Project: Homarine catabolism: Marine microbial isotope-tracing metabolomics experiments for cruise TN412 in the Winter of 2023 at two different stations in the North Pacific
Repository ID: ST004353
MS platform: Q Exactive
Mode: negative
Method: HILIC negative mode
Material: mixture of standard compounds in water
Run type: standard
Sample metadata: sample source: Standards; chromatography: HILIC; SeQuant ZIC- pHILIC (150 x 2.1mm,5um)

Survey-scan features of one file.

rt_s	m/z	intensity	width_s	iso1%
1253	274.945	3.4e4	33	-
1253	258.944	3.9e4	10	-
1253	340.917	3.2e4	7	-
1253	207.948	2.8e4	16	-
1253	115.003	2.3e4	10	-
1253	99.019	2.1e4	8	-
1254	242.933	5.0e4	72	-
1254	212.132	4.4e4	99	-
1254	212.876	3.2e4	22	-
1254	398.867	2.7e4	7	-
1255	256.922	6.2e4	29	-
1255	221.943	3.8e4	13	-
1255	192.963	3.7e4	37	-
1255	257.922	3.4e4	5	-
1255	348.893	2.0e4	4	-
1256	87.044	1.7e5	15	-
1256	243.932	4.5e4	11	-
1256	212.017	4.1e4	63	-
1256	187.958	4.0e4	9	-
1257	87.019	3.4e4	22	-
1257	309.905	2.5e4	13	-
1257	199.170	2.3e4	4	-
1258	71.013	3.8e4	34	-
1258	215.010	3.5e4	7	-
1258	99.925	2.8e4	8	-
1258	192.976	2.6e4	11	-
1258	156.942	2.2e4	10	-
1259	132.056	1.5e5	6	-
1259	134.035	7.1e4	6	-
1259	107.043	4.4e4	10	-
1259	348.881	3.8e4	16	-
1259	250.922	3.6e4	7	-
1259	207.953	2.6e4	7	-
1260	262.912	3.7e4	14	-
1260	230.967	3.7e4	19	-
1260	82.960	2.9e4	10	-
1262	207.948	3.8e4	6	-
1263	61.002	1.4e5	12	-
1263	211.278	2.8e4	7	-
1264	230.955	4.3e4	36	-
